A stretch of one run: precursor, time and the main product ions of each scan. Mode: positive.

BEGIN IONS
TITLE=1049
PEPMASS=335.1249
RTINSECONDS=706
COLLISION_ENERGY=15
177.0498 51
189.1155 41
202.1250 43
247.7891 54
253.0473 41
254.1376 57
260.1244 57
264.7772 51
277.1803 100
315.8131 86
END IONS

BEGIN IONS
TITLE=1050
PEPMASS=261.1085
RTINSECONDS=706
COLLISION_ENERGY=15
107.0480 50
148.1215 45
149.0833 32
174.0585 34
179.1535 57
180.8289 100
END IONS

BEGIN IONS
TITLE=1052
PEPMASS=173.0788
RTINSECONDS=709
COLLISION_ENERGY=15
132.0786 30
140.1198 82
145.0807 30
154.9487 100
159.0922 39
163.9130 31
END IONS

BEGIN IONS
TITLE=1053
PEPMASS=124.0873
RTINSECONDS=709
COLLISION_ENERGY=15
124.0865 100
END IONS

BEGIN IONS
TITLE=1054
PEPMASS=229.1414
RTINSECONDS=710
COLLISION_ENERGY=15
107.0739 35
108.0817 79
120.8407 40
133.0751 24
148.0865 100
172.0882 37
174.1252 35
188.9801 34
189.1100 30
189.1177 44
198.0704 32
202.1550 34
213.1176 35
214.0923 27
END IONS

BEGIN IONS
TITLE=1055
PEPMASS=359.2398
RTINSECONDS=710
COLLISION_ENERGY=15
140.0739 7
186.1201 12
193.0239 11
203.9889 11
209.8768 18
258.0757 10
270.1419 6
278.1629 5
304.1202 6
326.9739 7
327.7864 8
359.2386 100
END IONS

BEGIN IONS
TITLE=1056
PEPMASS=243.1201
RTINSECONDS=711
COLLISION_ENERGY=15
107.0616 36
160.1104 49
162.1010 42
187.0905 49
201.1118 30
228.1584 38
230.1228 100
END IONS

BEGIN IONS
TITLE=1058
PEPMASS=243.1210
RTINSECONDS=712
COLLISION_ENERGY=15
104.9673 65
107.0717 46
107.9703 100
113.8704 40
122.1009 51
123.0929 42
133.0792 47
142.0812 49
161.9337 61
163.0131 60
167.0746 49
173.9767 42
178.1877 51
202.9225 40
206.1201 49
209.0139 40
214.9002 75
231.8427 42
END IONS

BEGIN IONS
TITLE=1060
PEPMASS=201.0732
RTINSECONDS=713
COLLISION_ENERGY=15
122.0695 34
131.0750 38
144.1427 31
145.0743 28
146.0967 59
147.0893 34
190.8410 100
193.8271 36
END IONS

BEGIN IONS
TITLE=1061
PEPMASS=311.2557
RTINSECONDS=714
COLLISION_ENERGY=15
115.0540 62
175.0377 53
185.0571 62
216.1387 100
240.0264 53
269.2648 88
286.7184 94
311.2560 56
END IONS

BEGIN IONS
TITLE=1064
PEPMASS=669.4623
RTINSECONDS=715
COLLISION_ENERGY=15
161.1754 6
224.0323 8
225.8986 7
226.0219 6
275.8437 5
282.2847 12
324.9323 6
327.7311 6
363.9489 5
364.0164 5
370.7073 8
401.9411 8
454.9617 6
464.0804 7
467.4731 8
569.5199 8
643.9979 8
669.4674 100
END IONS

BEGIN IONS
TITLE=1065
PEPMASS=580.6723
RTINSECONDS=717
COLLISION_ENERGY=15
107.9670 88
175.9519 44
192.0163 33
243.9413 35
244.8871 65
250.7495 37
283.2599 77
296.8294 56
387.2439 35
411.8670 35
495.2725 47
517.4475 58
539.4050 47
542.2119 47
551.3212 81
580.6677 100
END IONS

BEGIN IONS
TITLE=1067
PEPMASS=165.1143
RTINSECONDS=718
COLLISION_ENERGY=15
108.0824 100
123.0907 69
124.0868 38
125.0816 87
150.0237 64
END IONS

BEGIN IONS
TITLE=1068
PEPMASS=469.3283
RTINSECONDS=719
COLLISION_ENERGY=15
208.8887 21
216.8365 36
271.1579 30
273.1040 21
285.0342 21
347.1071 33
413.2576 28
427.2989 40
440.7358 21
469.3312 100
END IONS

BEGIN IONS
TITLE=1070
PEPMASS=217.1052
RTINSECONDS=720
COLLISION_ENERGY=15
113.0847 70
113.1289 66
118.1536 62
131.8612 53
133.0111 60
135.1038 62
136.0965 87
138.8588 55
142.0942 74
142.8247 62
148.1048 89
156.8610 57
158.0623 62
160.0218 100
171.8564 62
190.2292 55
211.1062 83
217.1043 94
END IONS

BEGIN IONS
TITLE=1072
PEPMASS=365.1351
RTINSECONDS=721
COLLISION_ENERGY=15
142.9331 60
195.1163 82
203.1189 46
235.1776 52
268.7891 44
286.9572 28
290.1070 44
313.7249 100
331.2731 48
333.6829 30
350.9212 30
END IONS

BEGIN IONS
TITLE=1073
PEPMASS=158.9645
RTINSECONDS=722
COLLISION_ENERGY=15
115.0539 41
117.0588 100
134.0694 43
145.0770 33
146.0844 39
147.0700 30
END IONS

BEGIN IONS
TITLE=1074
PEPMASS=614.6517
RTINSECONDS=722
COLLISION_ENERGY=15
185.0411 39
216.9203 37
223.2254 33
373.3102 60
397.1788 96
416.8646 33
420.8813 49
426.4665 51
449.2411 51
453.4273 63
455.6592 100
466.8086 51
466.8651 46
562.8940 42
573.8412 37
580.6721 49
580.8568 61
581.1940 42
END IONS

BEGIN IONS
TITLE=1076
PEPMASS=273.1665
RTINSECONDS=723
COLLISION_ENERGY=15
105.0769 42
125.0714 23
140.0597 25
153.1644 47
156.9198 24
157.0886 28
167.8991 60
176.1067 22
179.2204 27
196.2076 27
228.0140 25
229.1428 45
230.1294 21
238.0440 37
241.2580 22
244.2872 25
251.1516 24
273.1696 100
END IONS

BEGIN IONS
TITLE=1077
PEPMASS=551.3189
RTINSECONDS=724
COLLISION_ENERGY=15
167.1606 36
222.8674 51
288.9689 49
298.3501 49
305.7764 98
336.1194 100
341.3486 36
343.0191 67
351.1661 49
355.1419 36
380.9446 41
402.7040 75
422.1331 56
429.2915 41
531.6929 44
535.0615 49
546.2485 52
547.6055 68
END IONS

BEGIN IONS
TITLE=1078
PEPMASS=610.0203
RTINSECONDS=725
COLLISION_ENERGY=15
117.0918 36
176.0308 52
205.0612 32
281.0492 40
286.3225 47
324.1129 32
355.0743 47
409.8811 64
464.2054 100
476.3477 36
496.7146 40
535.8386 35
551.9120 52
562.2789 49
566.6628 71
577.2771 56
581.3416 47
610.0122 39
END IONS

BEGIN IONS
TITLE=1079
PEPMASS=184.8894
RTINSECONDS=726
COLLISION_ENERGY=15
147.0923 100
157.0689 65
168.0825 96
169.0764 86
END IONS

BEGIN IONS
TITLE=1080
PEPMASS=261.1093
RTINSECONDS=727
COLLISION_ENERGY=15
130.0640 43
138.1025 28
169.0775 47
190.1628 22
204.1339 100
204.1415 15
218.0966 41
END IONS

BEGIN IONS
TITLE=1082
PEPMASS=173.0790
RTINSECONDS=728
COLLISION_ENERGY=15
118.0656 84
122.1371 39
129.1105 100
129.9952 35
132.0807 44
133.0993 53
144.0785 77
146.0982 37
146.9322 33
156.1368 35
157.9347 53
166.1648 98
167.9302 88
170.0525 40
170.0952 60
END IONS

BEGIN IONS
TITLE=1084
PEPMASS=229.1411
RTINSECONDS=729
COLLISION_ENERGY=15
130.0650 18
132.0814 11
134.0705 20
146.0685 15
174.1288 29
212.2386 24
215.1150 20
229.1434 100
END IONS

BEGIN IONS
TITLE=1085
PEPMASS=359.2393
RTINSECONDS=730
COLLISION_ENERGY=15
151.1196 9
157.0899 6
288.7136 7
290.1386 5
306.1396 8
311.0706 7
326.9674 6
347.7036 11
349.3495 5
352.0274 6
359.2408 100
END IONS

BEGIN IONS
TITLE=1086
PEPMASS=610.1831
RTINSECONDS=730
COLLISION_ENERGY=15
147.0659 13
149.0463 17
221.0826 30
222.0924 8
266.9979 65
281.0518 35
282.0487 10
326.9698 9
355.0717 100
356.0706 44
357.0692 9
358.0670 14
401.9786 23
402.9800 9
580.6671 22
580.6777 15
581.3434 11
610.1835 16
END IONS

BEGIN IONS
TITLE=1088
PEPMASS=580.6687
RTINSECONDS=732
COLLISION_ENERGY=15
104.1202 36
107.9720 38
127.0446 35
135.8436 47
174.2188 32
219.2698 48
300.7086 31
319.3116 38
367.9736 33
394.2410 39
438.7048 36
440.8524 53
467.2146 34
495.9938 53
535.0080 39
551.6596 35
580.6649 100
580.6774 33
END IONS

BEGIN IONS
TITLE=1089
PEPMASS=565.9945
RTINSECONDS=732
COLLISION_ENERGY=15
177.0047 28
220.0318 32
267.0007 25
275.1342 29
300.9156 28
371.1631 29
437.1679 26
480.4084 36
495.4023 32
509.8046 30
523.2679 26
529.4629 25
536.6401 100
542.9696 41
544.9683 51
560.6372 30
565.9885 37
565.9991 50
END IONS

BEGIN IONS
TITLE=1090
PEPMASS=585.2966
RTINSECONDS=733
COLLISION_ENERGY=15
152.0849 80
167.0076 49
175.1780 34
246.0752 37
272.9362 33
287.1478 63
296.8990 53
315.1259 41
368.7795 45
372.7754 33
406.9134 37
423.4538 73
436.9169 45
464.8618 43
513.4726 100
514.1027 71
522.8885 45
561.5958 37
END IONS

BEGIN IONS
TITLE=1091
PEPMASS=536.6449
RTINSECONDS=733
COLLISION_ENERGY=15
123.9417 30
185.9853 44
234.8907 33
247.1289 33
264.2712 33
281.0513 56
304.8569 30
343.0845 54
360.8407 33
408.8953 39
471.7559 44
482.9097 37
505.2585 37
507.2733 56
507.8277 32
515.2720 40
535.0697 44
536.6429 100
END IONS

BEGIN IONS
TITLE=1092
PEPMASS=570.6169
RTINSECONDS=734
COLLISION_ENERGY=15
107.9681 32
147.0793 21
189.0523 41
210.8724 46
226.9527 21
232.8895 29
243.2072 47
243.8445 22
388.1505 49
398.1249 28
464.1864 26
471.7091 28
525.2789 22
537.3122 100
541.5313 56
558.6436 28
570.6158 91
END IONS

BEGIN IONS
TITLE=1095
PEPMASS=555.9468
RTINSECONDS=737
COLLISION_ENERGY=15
144.0523 81
244.7717 62
250.1168 62
286.0121 60
308.2943 100
322.2665 83
357.2899 77
375.2209 94
404.1160 79
416.0619 83
421.8190 62
434.2213 92
449.7417 57
450.8638 68
453.7785 77
463.2362 60
525.3774 64
555.9490 60
END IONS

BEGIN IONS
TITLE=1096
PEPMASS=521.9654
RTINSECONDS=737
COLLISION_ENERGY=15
134.9456 57
151.9888 54
199.8122 87
247.0466 84
292.3108 100
302.8135 51
339.1824 49
361.9787 76
370.0213 81
388.2664 54
392.0605 62
404.6886 51
416.3061 70
459.7888 51
461.3942 51
485.7909 62
512.3052 62
521.9665 87
END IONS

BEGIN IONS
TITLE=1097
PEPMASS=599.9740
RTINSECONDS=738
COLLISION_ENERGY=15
107.9692 28
230.9317 27
242.8495 28
258.9037 23
291.0685 30
296.8375 48
311.0888 30
318.2843 27
326.8057 30
339.8811 21
341.0220 26
364.6939 23
463.0528 30
465.6709 24
517.1705 27
551.3289 73
555.7721 33
599.9719 100
END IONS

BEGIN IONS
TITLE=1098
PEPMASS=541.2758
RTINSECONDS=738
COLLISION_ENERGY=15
184.8869 8
184.8923 12
189.0495 16
217.1160 9
254.1155 23
281.8086 7
384.7843 12
433.1116 7
452.8424 9
463.2494 12
504.5729 34
507.2793 9
521.1682 10
522.2186 19
541.2740 100
END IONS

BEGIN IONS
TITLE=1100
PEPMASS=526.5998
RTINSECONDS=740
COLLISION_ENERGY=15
161.1971 54
180.8745 55
226.9742 40
271.9937 39
314.6616 44
337.1266 100
341.4141 48
346.3439 62
393.1689 50
404.0808 54
426.3422 50
440.3795 41
452.3322 65
474.3992 39
486.2951 40
500.3684 49
508.1140 62
518.0517 40
END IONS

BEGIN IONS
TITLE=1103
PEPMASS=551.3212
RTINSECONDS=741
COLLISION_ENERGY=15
128.9534 27
138.9832 24
157.1896 29
193.8394 23
246.1089 28
292.9732 99
328.2943 36
395.2478 40
409.8402 40
413.4222 24
462.1939 73
472.6679 26
474.2641 32
508.6879 77
523.2996 100
538.7827 24
539.0050 47
551.3214 58
END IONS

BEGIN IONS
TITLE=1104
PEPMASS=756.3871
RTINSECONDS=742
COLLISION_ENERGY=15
151.8568 7
221.0828 5
228.0983 5
401.9997 7
486.3267 8
512.3514 5
517.9250 5
558.2527 4
568.5084 5
570.2564 5
593.1738 5
607.5679 5
614.9328 4
622.4072 5
623.4111 5
706.4347 5
713.8338 11
756.3914 100
END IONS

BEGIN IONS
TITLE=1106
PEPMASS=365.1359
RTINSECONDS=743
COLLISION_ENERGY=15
123.8825 71
126.0636 67
135.9353 69
164.9647 60
187.9483 57
195.0686 60
208.0630 64
224.0308 74
285.8868 66
290.2222 88
299.8993 95
319.2145 100
325.7648 60
348.3952 72
353.2418 57
357.3831 81
359.9664 59
360.7005 78
END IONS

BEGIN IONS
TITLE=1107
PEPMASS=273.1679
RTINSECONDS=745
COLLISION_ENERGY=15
105.0674 22
106.0685 21
131.0578 16
134.0978 15
149.0947 19
157.0909 27
168.0687 13
175.0855 13
228.0773 20
228.0851 20
257.0915 16
273.1669 100
END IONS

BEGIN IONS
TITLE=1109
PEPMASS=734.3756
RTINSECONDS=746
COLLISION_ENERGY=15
135.0040 4
259.9123 8
262.8671 5
265.8859 4
286.8369 5
424.4322 5
462.8069 6
488.2464 9
493.0042 5
541.6064 5
614.3364 6
651.0638 5
657.3936 5
672.2998 5
684.9061 5
694.9126 4
734.3731 100
734.3846 32
END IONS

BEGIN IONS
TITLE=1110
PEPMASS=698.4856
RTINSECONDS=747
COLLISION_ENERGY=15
135.0061 11
216.9202 10
248.2159 7
281.0734 12
312.2987 10
338.2798 17
427.8471 10
481.2452 13
561.3306 21
621.8676 15
629.6362 19
649.3790 27
661.3963 14
661.8962 9
662.4000 20
665.0073 7
669.0590 7
698.4854 100
END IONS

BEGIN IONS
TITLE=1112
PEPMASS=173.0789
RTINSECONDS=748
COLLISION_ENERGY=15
105.9635 32
107.0142 57
107.1114 40
118.9173 32
120.0687 33
127.8724 43
137.9641 100
143.0726 49
144.0795 36
145.0788 45
145.8138 51
149.8693 32
159.9502 62
160.0992 46
164.9023 59
164.9814 40
166.1163 47
170.9318 62
END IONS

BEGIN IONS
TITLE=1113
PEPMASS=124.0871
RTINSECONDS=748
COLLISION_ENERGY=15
116.1725 100
124.0845 88
END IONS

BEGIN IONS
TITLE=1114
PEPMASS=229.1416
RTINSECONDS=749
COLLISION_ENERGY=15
120.0563 43
122.0980 65
130.0669 41
131.0734 76
132.0812 73
143.0729 38
187.0325 76
210.0072 100
213.1175 41
END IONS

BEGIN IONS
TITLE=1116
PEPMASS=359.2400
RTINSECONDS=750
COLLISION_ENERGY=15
119.0853 6
129.0808 11
274.1035 5
292.1396 10
300.1428 8
359.2400 100
END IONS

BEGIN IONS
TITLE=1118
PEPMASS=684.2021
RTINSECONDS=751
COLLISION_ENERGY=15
147.0667 34
207.0321 25
221.0866 57
267.0005 63
281.0485 23
281.0552 48
289.6951 22
341.0161 74
342.0164 98
355.0694 51
356.0684 30
424.5209 23
429.0868 100
431.0957 22
457.7817 29
578.0846 23
617.7385 22
639.3768 37
END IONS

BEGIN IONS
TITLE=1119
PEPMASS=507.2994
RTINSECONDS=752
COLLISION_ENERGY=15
131.0649 7
241.0062 12
250.7293 8
259.8638 12
277.0357 11
333.9520 10
348.9680 10
351.2687 10
370.9831 11
371.1564 9
431.0709 9
440.1023 8
465.5583 19
467.1959 8
467.5548 9
481.6549 9
491.5645 8
507.3027 100
END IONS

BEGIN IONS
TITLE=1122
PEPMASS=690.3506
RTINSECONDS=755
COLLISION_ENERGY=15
135.0024 22
148.9326 19
175.0358 19
184.8881 18
265.1007 34
288.2657 20
301.2154 22
345.3599 24
362.9224 27
441.0337 19
468.2120 23
495.2544 36
506.1306 25
631.3704 22
647.7878 30
659.0262 31
690.3468 52
690.3595 100
END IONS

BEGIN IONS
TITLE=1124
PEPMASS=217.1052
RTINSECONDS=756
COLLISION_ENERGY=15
107.8886 55
114.0355 66
120.9719 41
131.9842 49
137.0373 41
139.0093 100
156.1862 41
161.9780 46
162.0939 85
163.1227 90
170.0094 46
172.0048 44
179.1282 54
184.0940 44
185.9133 59
194.1286 78
206.0711 63
208.8625 46
END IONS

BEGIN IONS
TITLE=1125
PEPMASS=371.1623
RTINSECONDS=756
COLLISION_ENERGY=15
129.1453 35
173.0770 35
175.0316 29
244.0659 45
244.8416 45
292.0872 39
295.3586 37
312.3332 27
317.3297 71
319.2896 61
321.1022 45
327.9393 65
330.6771 100
359.1050 47
END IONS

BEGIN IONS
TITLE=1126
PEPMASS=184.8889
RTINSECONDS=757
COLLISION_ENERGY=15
105.0707 50
160.0820 69
170.0983 100
172.6920 50
END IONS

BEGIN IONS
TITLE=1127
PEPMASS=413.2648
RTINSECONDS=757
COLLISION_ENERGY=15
132.1003 22
142.0401 32
147.0026 35
201.2390 29
203.0660 38
206.9888 20
213.1608 75
230.8022 28
235.7499 60
291.1582 44
357.1708 22
371.1550 17
371.1648 95
372.1508 22
373.1584 29
386.0945 22
413.2592 37
413.2696 100
END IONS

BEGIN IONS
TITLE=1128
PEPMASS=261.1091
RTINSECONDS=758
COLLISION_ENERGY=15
144.0260 57
204.1108 100
237.6262 63
END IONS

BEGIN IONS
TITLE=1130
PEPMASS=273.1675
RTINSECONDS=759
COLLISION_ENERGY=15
108.9104 47
115.0580 51
137.9641 56
144.0890 62
152.8819 58
158.0323 56
160.2072 49
176.1455 65
184.9385 47
202.9010 58
212.8387 95
221.2745 60
224.9930 56
234.8067 44
238.7967 56
245.2635 53
246.2189 49
253.1964 100
END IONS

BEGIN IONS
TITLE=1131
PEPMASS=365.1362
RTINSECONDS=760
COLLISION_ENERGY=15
120.0018 50
156.8298 31
182.7825 45
218.9610 29
240.7661 67
240.8376 100
244.1221 63
250.0735 47
275.0944 82
286.9430 43
327.8363 49
328.1779 45
365.1358 45
END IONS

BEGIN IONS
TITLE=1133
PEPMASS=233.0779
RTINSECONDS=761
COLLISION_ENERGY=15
105.0418 46
109.0767 46
150.1299 63
159.0998 39
160.1805 26
174.1260 100
176.0962 53
176.1134 42
183.8236 46
190.1058 33
194.1163 28
202.1123 26
227.9189 30
END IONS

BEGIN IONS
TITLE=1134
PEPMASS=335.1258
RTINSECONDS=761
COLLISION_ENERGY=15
114.0887 46
142.9386 61
184.8865 33
194.0950 67
230.0829 43
254.1680 55
255.1420 100
END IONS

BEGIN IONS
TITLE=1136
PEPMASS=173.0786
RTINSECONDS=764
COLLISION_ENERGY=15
103.8911 26
113.9695 31
114.1026 41
115.0734 42
117.0571 70
123.9976 28
127.0537 100
128.0645 52
137.0618 36
144.0787 81
144.1592 43
158.0933 31
160.1848 33
161.0801 30
171.0157 30
END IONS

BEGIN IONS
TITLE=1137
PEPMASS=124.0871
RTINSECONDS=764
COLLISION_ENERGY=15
123.0911 100
123.1039 50
END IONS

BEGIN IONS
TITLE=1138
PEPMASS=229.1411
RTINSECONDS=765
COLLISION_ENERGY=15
118.0652 74
125.0829 26
128.0631 30
143.9302 100
144.0831 33
145.0894 53
149.0824 35
175.1310 33
200.0869 28
201.0340 29
215.0929 33
END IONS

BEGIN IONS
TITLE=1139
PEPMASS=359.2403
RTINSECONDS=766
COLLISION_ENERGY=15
144.1229 5
148.9355 4
224.0418 4
227.8485 39
235.8335 7
240.1779 4
258.2235 4
316.0118 10
326.6885 3
330.8316 6
341.7135 9
355.7795 5
359.2378 100
END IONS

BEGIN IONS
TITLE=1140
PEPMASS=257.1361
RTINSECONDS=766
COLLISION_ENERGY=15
109.0746 68
137.1078 89
147.1036 57
170.0695 50
183.2212 68
201.1347 93
248.9254 100
255.3217 72
END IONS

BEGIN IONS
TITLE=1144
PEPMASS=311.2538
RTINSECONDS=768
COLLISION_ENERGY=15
124.0439 46
135.0887 36
176.1161 46
196.1098 46
216.1770 100
253.1645 46
253.7339 37
257.7119 54
267.1575 66
307.8349 49
END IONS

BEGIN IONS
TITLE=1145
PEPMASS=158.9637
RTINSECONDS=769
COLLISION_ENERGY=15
146.0710 50
148.9272 100
END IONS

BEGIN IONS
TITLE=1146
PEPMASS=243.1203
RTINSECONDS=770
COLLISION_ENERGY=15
107.9679 31
134.0702 41
136.0845 35
148.1114 45
160.0878 100
173.1150 65
184.0972 94
185.0938 39
186.1010 84
194.1403 45
204.0948 41
END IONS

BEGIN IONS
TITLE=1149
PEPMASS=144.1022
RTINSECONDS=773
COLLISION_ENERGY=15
121.0463 100
END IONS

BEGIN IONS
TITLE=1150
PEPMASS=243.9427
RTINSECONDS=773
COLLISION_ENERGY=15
116.0579 40
124.0847 55
124.0888 47
146.0845 71
147.0952 57
147.1055 55
149.0846 45
158.1066 48
172.0978 93
186.0919 100
187.0860 95
207.0335 62
212.1470 36
END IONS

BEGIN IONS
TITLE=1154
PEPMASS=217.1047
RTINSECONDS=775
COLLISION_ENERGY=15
106.0654 22
113.8669 38
118.9410 100
122.0839 83
123.8799 46
126.9368 31
131.9289 31
135.0212 25
135.1623 60
136.8786 23
154.1355 42
174.0919 45
177.8387 23
178.8923 48
188.1997 54
188.7998 58
202.0618 57
206.1396 42
END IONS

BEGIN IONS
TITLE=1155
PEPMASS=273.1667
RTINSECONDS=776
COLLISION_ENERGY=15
124.0734 22
133.0458 32
146.1450 100
148.1094 68
156.1394 30
164.1704 36
174.1034 32
176.1400 59
216.1359 24
233.7791 22
242.9113 60
248.0745 22
264.9594 24
265.0150 54
273.1675 78
END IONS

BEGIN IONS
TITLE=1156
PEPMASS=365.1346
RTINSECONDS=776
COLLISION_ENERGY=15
187.1447 54
201.1116 42
292.9630 30
305.6726 54
334.0461 72
337.8524 30
338.1672 30
346.8178 46
356.7457 60
358.7091 56
365.1394 100
END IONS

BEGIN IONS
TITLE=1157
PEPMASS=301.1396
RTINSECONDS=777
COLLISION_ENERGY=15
106.0666 42
148.9267 38
198.2270 32
207.1544 32
212.2336 38
218.0770 30
222.1651 32
229.2783 46
249.1159 42
260.1685 28
282.8678 34
291.1937 100
END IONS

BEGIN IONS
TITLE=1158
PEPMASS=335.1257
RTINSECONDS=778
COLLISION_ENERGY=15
116.0614 40
168.0917 51
178.1614 100
184.8853 49
212.1117 43
248.2592 43
305.0942 54
332.9001 40
END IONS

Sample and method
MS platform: Waters SYNAPT G2-S
